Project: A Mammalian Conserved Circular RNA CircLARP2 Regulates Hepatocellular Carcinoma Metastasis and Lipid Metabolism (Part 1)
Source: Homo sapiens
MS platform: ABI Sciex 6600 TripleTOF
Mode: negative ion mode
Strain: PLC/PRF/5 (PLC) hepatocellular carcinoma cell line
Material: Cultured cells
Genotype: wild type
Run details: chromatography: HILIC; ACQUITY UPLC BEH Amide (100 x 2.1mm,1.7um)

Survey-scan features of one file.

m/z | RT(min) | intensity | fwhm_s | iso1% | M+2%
771.6451 | 14.04 | 4.8e5 | 8 | 54 | -
378.9198 | 14.04 | 4.2e5 | 12 | - | -
1507.3201 | 14.04 | 3.3e5 | 9 | 119 | 54
726.5430 | 14.04 | 1.6e5 | 8 | - | -
798.6888 | 14.04 | 1.2e5 | 5 | - | -
762.5841 | 14.04 | 1.0e5 | 5 | - | -
986.7542 | 14.06 | 8.8e5 | 6 | - | -
1330.2177 | 14.06 | 5.3e5 | 6 | 92 | 74
791.5402 | 14.06 | 5.0e5 | 8 | 62 | 19
894.6249 | 14.06 | 4.8e5 | 8 | 53 | 15
876.6494 | 14.06 | 4.8e5 | 8 | 60 | -
984.7469 | 14.06 | 4.8e5 | 8 | 61 | -
1100.7484 | 14.06 | 4.7e5 | 6 | 67 | 26
731.6325 | 14.06 | 4.6e5 | 10 | 55 | -
692.3011 | 14.06 | 4.2e5 | 8 | 51 | -
828.5982 | 14.06 | 3.6e5 | 6 | - | -
1409.2399 | 14.06 | 2.6e5 | 4 | 50 | -
692.2662 | 14.06 | 2.1e5 | 9 | - | -
226.9664 | 14.06 | 1.9e5 | 11 | - | -
952.7447 | 14.06 | 1.6e5 | 7 | 82 | -
988.7609 | 14.06 | 1.5e5 | 4 | - | -
910.6953 | 14.06 | 1.4e5 | 6 | - | -
734.6331 | 14.06 | 1.4e5 | 18 | - | -
831.5988 | 14.06 | 1.3e5 | 15 | - | -
218.9826 | 14.06 | 1.3e5 | 9 | - | -
823.5845 | 14.06 | 1.1e5 | 5 | - | -
736.6490 | 14.07 | 1.1e6 | 9 | 54 | 14
836.7020 | 14.07 | 1.1e6 | 7 | 53 | 22
806.6002 | 14.07 | 1.0e6 | 9 | 61 | 22
242.9442 | 14.07 | 8.6e5 | 13 | - | -
974.7545 | 14.07 | 8.5e5 | 6 | 53 | 21
950.6960 | 14.07 | 6.7e5 | 6 | 60 | 15
774.5306 | 14.07 | 6.1e5 | 9 | 58 | -
1088.7481 | 14.07 | 5.5e5 | 6 | 75 | -
390.3758 | 14.07 | 4.0e5 | 7 | - | -
832.6106 | 14.07 | 2.3e5 | 50 | - | -
1168.7365 | 14.07 | 1.7e5 | 5 | - | -
1474.2585 | 14.07 | 1.5e5 | 7 | 87 | -
1019.6895 | 14.07 | 1.1e5 | 7 | - | -
440.8904 | 14.07 | 1.0e5 | 8 | - | -
692.9699 | 14.09 | 5.6e5 | 6 | 47 | -
1156.7355 | 14.09 | 2.3e5 | 5 | - | -
1479.8943 | 14.09 | 2.2e5 | 6 | 62 | -
722.6344 | 14.09 | 1.8e5 | 8 | 63 | -
796.6287 | 14.09 | 1.6e5 | 7 | - | -
288.9374 | 14.09 | 1.2e5 | 9 | - | -
754.6581 | 14.09 | 1.2e5 | 5 | - | -
646.3206 | 14.09 | 1.1e5 | 5 | - | -
650.6113 | 14.11 | 1.3e6 | 7 | 48 | 14
1314.2295 | 14.11 | 6.9e5 | 6 | 87 | 44
1411.9100 | 14.11 | 6.0e5 | 7 | 67 | 39
868.6082 | 14.11 | 4.1e5 | 7 | 40 | -
1304.2020 | 14.11 | 2.8e5 | 6 | - | -
1010.7639 | 14.11 | 2.5e5 | 10 | 65 | -
1365.9065 | 14.11 | 1.9e5 | 6 | - | -
1306.2055 | 14.11 | 1.6e5 | 4 | - | -
831.6630 | 14.11 | 1.5e5 | 30 | - | -
744.5912 | 14.11 | 1.2e5 | 7 | - | -
1504.3157 | 14.13 | 7.0e5 | 6 | 89 | 61
918.6228 | 14.13 | 3.5e5 | 9 | 50 | -
777.5524 | 14.13 | 1.3e5 | 14 | - | -
680.6229 | 14.14 | 1.2e6 | 7 | 53 | -
1288.2163 | 14.14 | 5.2e5 | 4 | 67 | 35
1054.6384 | 14.14 | 2.4e5 | 10 | - | -
1008.6373 | 14.14 | 2.4e5 | 10 | 66 | -
217.7798 | 14.14 | 1.4e5 | 15 | - | -
221.1549 | 14.14 | 1.4e5 | 13 | - | -
765.5226 | 14.14 | 1.3e5 | 6 | - | -
1622.3780 | 14.16 | 1.0e6 | 7 | 104 | 75
1478.3005 | 14.16 | 8.6e5 | 6 | 93 | 53
780.5851 | 14.16 | 7.9e5 | 7 | 55 | 14
986.6513 | 14.16 | 7.3e5 | 9 | 63 | 24
748.5123 | 14.16 | 4.3e5 | 8 | 52 | -
770.6111 | 14.16 | 3.8e5 | 14 | 37 | -
711.6374 | 14.16 | 3.6e5 | 5 | - | -
1658.3568 | 14.16 | 3.1e5 | 7 | 87 | -
878.6693 | 14.16 | 3.0e5 | 9 | - | -
1661.3584 | 14.16 | 2.3e5 | 5 | - | -
1662.3389 | 14.16 | 2.1e5 | 5 | 133 | -
724.6488 | 14.16 | 1.3e5 | 24 | - | -
1736.3719 | 14.18 | 1.2e6 | 6 | 110 | 71
940.6504 | 14.18 | 6.6e5 | 9 | 46 | -
955.6073 | 14.18 | 3.8e5 | 9 | 68 | -
1685.3985 | 14.18 | 3.4e5 | 6 | 97 | -
705.6181 | 14.18 | 3.4e5 | 7 | 47 | -
696.6158 | 14.18 | 3.0e5 | 4 | 47 | -
948.7107 | 14.18 | 1.9e5 | 12 | - | -
1753.3643 | 14.18 | 1.4e5 | 7 | - | -
889.7297 | 14.18 | 1.3e5 | 5 | - | -
1727.3472 | 14.18 | 1.2e5 | 7 | - | -
1024.6024 | 14.18 | 1.2e5 | 7 | - | -
900.7177 | 14.19 | 1.3e6 | 7 | 62 | -
663.5378 | 14.19 | 6.7e5 | 7 | 59 | -
970.6718 | 14.19 | 6.4e5 | 7 | 72 | 24
895.7025 | 14.19 | 5.3e5 | 6 | 57 | -
672.6332 | 14.19 | 2.6e5 | 6 | 67 | -
682.6324 | 14.19 | 2.4e5 | 7 | - | -
978.7559 | 14.19 | 2.4e5 | 13 | 52 | -
407.2967 | 14.19 | 1.6e5 | 4 | - | -
392.3911 | 14.19 | 1.5e5 | 10 | - | -
